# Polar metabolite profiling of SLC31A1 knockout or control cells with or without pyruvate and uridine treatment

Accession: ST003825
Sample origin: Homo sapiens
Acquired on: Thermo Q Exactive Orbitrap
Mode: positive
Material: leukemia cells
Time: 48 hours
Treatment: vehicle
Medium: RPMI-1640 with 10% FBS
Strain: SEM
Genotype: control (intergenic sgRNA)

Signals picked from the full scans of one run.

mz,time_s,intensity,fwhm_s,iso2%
363.052,554,1.9e5,15,-
427.098,554,1.1e5,13,-
358.123,554,1.1e5,9,-
405.112,554,8.6e4,28,-
322.095,554,8.2e4,12,-
128.071,554,7.6e4,19,-
464.137,554,5.0e4,12,-
361.182,555,3.9e5,12,-
144.066,555,3.7e5,19,-
347.095,555,2.5e5,12,-
480.133,555,7.9e4,31,-
276.090,555,7.9e4,13,-
387.090,555,6.8e4,21,-
364.123,557,3.8e5,27,-
412.040,557,1.3e5,15,-
190.082,557,1.2e5,16,-
168.066,557,1.1e5,13,-
170.118,557,5.4e4,10,-
196.060,558,1.7e5,22,-
101.060,558,1.5e5,15,-
554.132,558,1.4e5,10,-
494.149,558,1.4e5,10,-
227.114,558,1.3e5,7,-
507.113,558,1.3e5,9,-
371.040,558,1.1e5,10,-
100.076,558,8.6e4,9,-
352.122,558,8.4e4,21,-
329.004,558,8.0e4,21,-
178.123,558,7.7e4,7,-
542.136,558,5.8e4,10,-
172.060,560,3.6e5,22,-
148.014,560,2.9e5,6,-
358.096,560,1.1e5,16,-
182.165,560,1.0e5,22,-
245.113,560,8.3e4,22,-
177.090,560,7.7e4,7,-
175.071,560,5.7e4,9,-
537.042,561,3.0e5,28,-
574.158,561,1.2e5,13,-
346.061,561,1.2e5,10,-
80.049,561,1.2e5,9,-
384.113,561,1.0e5,10,-
107.065,561,9.5e4,6,-
470.113,561,7.8e4,19,-
177.160,561,6.5e4,13,-
295.112,563,3.1e5,10,-
85.028,563,2.3e5,13,-
317.082,563,2.1e5,9,-
75.031,563,1.4e5,10,-
528.156,563,1.3e5,12,-
89.055,563,1.1e5,10,-
365.069,563,9.1e4,16,-
583.159,563,8.7e4,10,-
242.066,563,7.3e4,19,-
113.107,564,3.0e5,372,-
238.045,564,2.5e5,9,-
475.047,564,1.7e5,7,-
153.071,564,1.6e5,12,-
144.138,564,1.2e5,37,-
556.147,564,1.1e5,18,-
88.112,564,1.0e5,25,-
119.081,564,7.6e4,21,-
198.053,566,2.0e5,9,-
146.165,566,1.5e5,46,-
530.172,566,1.3e5,12,-
189.087,566,9.9e4,25,-
420.317,566,9.5e4,50,-
122.096,567,1.6e5,88,-
253.104,567,1.2e5,34,-
516.152,569,3.6e5,12,-
531.136,569,1.3e5,9,-
264.054,569,1.2e5,21,-
141.139,569,1.1e5,94,-
264.047,570,2.9e5,21,-
389.120,570,2.9e5,12,-
550.206,570,2.5e5,6,-
263.049,570,1.9e5,25,-
340.026,570,1.7e5,27,-
871.192,572,3.5e5,9,-
80.973,572,2.9e5,9,-
111.055,572,2.6e5,343,-
455.121,572,1.5e5,19,-
76.458,572,1.1e5,9,-
155.081,572,1.1e5,19,-
403.028,573,1.4e5,10,-
321.053,573,1.2e5,18,-
436.107,573,1.2e5,13,-
116.107,573,5.9e4,15,-
71.073,575,4.0e5,15,-
222.029,575,3.6e5,16,-
166.063,575,2.5e5,18,-
173.201,575,2.4e5,529,-
76.458,575,2.1e5,9,-
298.096,575,1.4e5,21,-
71.072,575,1.3e5,16,-
84.042,575,1.2e5,16,-
462.092,575,1.0e5,15,-
330.064,575,8.9e4,12,-
463.088,576,3.8e5,15,-
124.997,576,1.1e5,15,-
321.044,578,2.1e5,19,-
660.143,578,1.5e5,15,-
178.123,578,1.4e5,36,-
214.071,579,1.8e5,22,-
306.074,579,1.7e5,9,-
113.071,579,1.1e5,10,-
369.118,579,9.3e4,12,-
161.165,579,5.3e4,233,-
199.181,581,9.8e4,485,-
461.358,581,9.2e4,48,-
151.096,581,6.6e4,479,-
140.011,582,2.3e5,22,-
196.060,582,1.4e5,19,-
378.067,582,1.3e5,7,-
277.055,582,1.2e5,22,-
425.043,582,7.2e4,15,-
80.973,584,1.7e5,12,-
336.139,584,1.3e5,18,-
460.073,584,1.2e5,18,-
339.070,584,1.2e5,15,-
180.066,584,9.1e4,18,-
279.158,584,7.9e4,45,-
127.039,584,7.0e4,12,-
128.143,585,1.8e5,151,-
222.097,585,1.1e5,37,-
447.072,585,1.0e5,56,-
247.166,585,9.6e4,141,-
251.185,585,9.0e4,323,-
331.065,585,8.7e4,21,-
252.107,585,7.9e4,13,-
415.082,585,7.8e4,22,-
124.039,585,6.4e4,83,-
302.086,585,5.8e4,13,-
130.010,585,5.0e4,9,-
303.081,586,2.4e5,15,-
356.086,586,2.0e5,9,-
394.104,586,1.2e5,24,-
633.080,586,1.1e5,12,-
139.050,586,7.7e4,21,-
245.076,586,6.8e4,27,-
95.060,586,6.8e4,27,-
932.096,588,3.1e5,10,-
428.138,588,2.1e5,34,-
220.082,588,2.0e5,22,-
308.097,588,1.9e5,39,-
130.053,588,1.7e5,13,-
148.067,588,1.5e5,15,-
238.092,588,9.8e4,19,-
399.249,588,9.0e4,234,-
74.023,588,8.4e4,15,-
362.107,588,8.2e4,24,-
166.063,589,2.5e5,10,-
509.042,589,2.2e5,16,-
115.123,589,1.6e5,9,-
414.123,589,1.5e5,16,-
660.040,589,1.4e5,15,-
162.055,589,1.3e5,43,-
160.060,589,1.2e5,18,-
446.093,589,9.0e4,9,-
166.050,589,8.9e4,19,-
137.071,589,7.7e4,68,-
256.094,589,7.4e4,16,-
142.050,589,7.4e4,28,-
159.186,589,7.0e4,231,-
322.112,589,6.8e4,12,-
360.091,589,6.2e4,37,-
310.112,589,5.9e4,27,-
136.039,589,4.9e4,12,-
97.028,591,1.7e5,16,-
205.082,591,1.7e5,13,-
597.999,591,1.5e5,24,-
166.014,591,1.1e5,22,-
489.114,591,9.8e4,13,-
202.071,591,9.5e4,25,-
425.128,591,9.4e4,34,-
88.112,591,7.4e4,122,-
965.092,591,7.3e4,10,-
721.502,591,6.9e4,42,-
473.132,591,6.7e4,34,-
150.055,591,6.6e4,36,-
374.106,591,6.4e4,39,-
161.128,591,6.2e4,15,-
327.070,591,6.1e4,7,-
332.096,591,5.9e4,39,-
877.036,592,1.7e5,13,-
752.064,592,1.6e5,9,-
933.097,592,1.1e5,15,-
602.155,592,1.0e5,31,-
97.027,592,9.7e4,18,-
155.045,592,9.7e4,90,-
182.045,592,9.3e4,22,-
433.329,592,8.6e4,37,-
427.800,592,6.2e4,10,-
421.334,592,5.8e4,138,-
253.067,592,5.2e4,13,-
95.006,592,5.0e4,9,-
347.096,594,2.2e5,15,-
167.068,594,1.7e5,15,-
506.013,594,1.5e5,28,-
296.063,594,1.4e5,22,-
